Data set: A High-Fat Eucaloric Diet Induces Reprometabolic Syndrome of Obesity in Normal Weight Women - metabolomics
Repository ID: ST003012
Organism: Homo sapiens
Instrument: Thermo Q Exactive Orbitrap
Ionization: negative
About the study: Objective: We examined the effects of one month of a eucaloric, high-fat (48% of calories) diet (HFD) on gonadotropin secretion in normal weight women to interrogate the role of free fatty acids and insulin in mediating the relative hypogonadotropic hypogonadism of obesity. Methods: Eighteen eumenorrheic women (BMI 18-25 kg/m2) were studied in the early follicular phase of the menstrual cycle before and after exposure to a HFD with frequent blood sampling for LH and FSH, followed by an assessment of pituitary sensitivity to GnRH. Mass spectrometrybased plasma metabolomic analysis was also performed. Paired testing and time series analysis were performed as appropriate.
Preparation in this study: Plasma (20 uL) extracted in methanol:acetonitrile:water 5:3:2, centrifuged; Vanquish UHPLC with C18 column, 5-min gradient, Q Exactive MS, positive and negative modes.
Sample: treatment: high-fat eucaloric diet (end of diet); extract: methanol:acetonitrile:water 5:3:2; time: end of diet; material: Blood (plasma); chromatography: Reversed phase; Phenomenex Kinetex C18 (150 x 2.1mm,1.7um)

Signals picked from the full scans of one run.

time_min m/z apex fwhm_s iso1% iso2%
2.72 177.077 8.8e5 20 12 -
2.77 305.249 2.9e6 2 23 -
2.78 241.217 6.0e6 2 15 -
2.79 375.294 2.3e7 33 - -
2.79 112.984 5.3e5 11 - -
2.81 267.233 5.0e6 2 18 2
2.83 83.024 1.0e7 6 - -
2.83 127.000 6.5e5 12 - -
2.84 331.265 1.9e6 2 22 -
2.86 537.416 9.8e5 4 34 -
2.88 376.297 5.7e6 33 10 3
2.88 253.217 7.1e5 3 15 -
2.88 106.040 7.5e7 6 6 -
2.88 107.035 7.8e6 6 - -
2.89 90.008 9.6e5 3 - -
2.89 100.998 1.3e6 5 - -
2.90 83.024 1.6e7 6 - -
2.90 467.374 1.6e6 3 32 -
2.91 122.035 1.6e6 13 - -
2.92 389.310 3.6e7 34 25 3
2.92 791.543 1.5e6 10 - -
2.92 533.407 1.3e6 31 37 -
2.92 377.291 6.0e5 32 - -
2.92 776.559 5.9e5 15 - -
2.94 118.926 2.0e6 6 - -
2.95 121.028 6.9e5 3 - -
2.96 255.233 3.6e8 2 17 1
2.96 585.529 1.7e7 2 40 9
2.96 511.473 1.4e7 2 36 7
2.96 301.239 1.1e7 2 20 2
2.96 351.221 3.5e6 2 18 -
2.96 774.545 1.8e6 15 46 -
2.96 539.432 1.1e6 2 34 -
2.96 748.529 8.8e5 12 42 -
2.96 533.455 8.0e5 2 26 -
2.96 65.060 7.9e5 2 - -
2.96 447.348 7.6e5 8 26 -
2.96 729.626 7.5e5 2 62 -
2.96 297.153 5.7e5 24 21 -
2.96 792.546 5.3e5 10 - -
2.96 116.927 7.3e7 33 0 -
2.96 117.927 8.5e6 34 - -
2.96 790.540 3.1e6 15 - -
2.96 766.540 2.0e6 15 57 18
2.96 311.169 1.3e6 33 23 -
2.96 325.185 1.2e6 29 22 -
2.96 315.254 8.9e5 2 19 -
2.96 162.077 6.1e5 12 - -
2.96 227.105 6.0e5 49 - -
2.96 339.200 5.9e5 32 25 -
2.97 537.489 8.8e6 2 33 7
2.97 726.545 9.3e5 18 - -
2.98 107.043 4.0e6 2 - -
2.98 130.040 3.0e6 3 - -
2.99 281.249 4.2e8 3 20 2
2.99 563.505 2.2e7 2 40 9
2.99 611.544 1.4e7 3 45 10
2.99 327.254 1.3e7 3 21 3
2.99 377.237 2.9e6 3 20 -
2.99 70.312 1.3e6 3 - -
2.99 585.487 8.9e5 3 46 -
2.99 755.642 6.6e5 3 73 -
2.99 67.950 6.6e5 3 - -
2.99 282.236 6.0e5 3 - -
3.00 106.040 1.1e8 4 6 1
3.00 83.024 2.0e7 2 3 -
3.00 92.024 4.4e6 48 5 3
3.00 121.051 3.9e6 49 - -
3.00 109.039 3.5e6 47 - -
3.00 120.055 3.5e6 48 9 -
3.00 163.062 2.8e6 49 9 -
3.00 91.029 2.5e6 47 - -
3.00 136.050 1.8e6 49 8 -
3.00 148.051 1.5e6 28 - -
3.00 149.046 1.2e6 14 - -
3.00 138.066 1.2e6 82 - -
3.00 107.024 1.2e6 4 - -
3.00 104.024 1.1e6 3 - -
3.00 135.066 9.7e5 47 - -
3.00 82.040 9.5e5 48 - -
3.00 175.062 9.3e5 49 - -
3.00 105.044 8.5e5 16 - -
3.00 160.062 8.3e5 49 - -
3.00 188.093 7.8e5 49 - -
3.00 201.089 7.5e5 48 - -
3.00 119.035 7.3e5 3 - -
3.00 202.073 7.3e5 49 - -
3.00 80.024 7.1e5 5 - -
3.00 96.055 6.9e5 9 - -
3.00 108.055 6.3e5 47 - -
3.00 191.057 6.3e5 58 - -
3.00 183.067 6.2e5 11 - -
3.00 111.019 6.1e5 46 - -
3.00 188.057 6.0e5 5 - -
3.00 239.105 5.8e5 12 - -
3.00 65.997 5.4e5 46 - -
3.01 205.073 1.1e6 55 - -
3.02 121.028 7.0e5 2 - -
3.03 83.024 1.4e7 4 - -
3.04 307.264 2.9e6 2 21 -
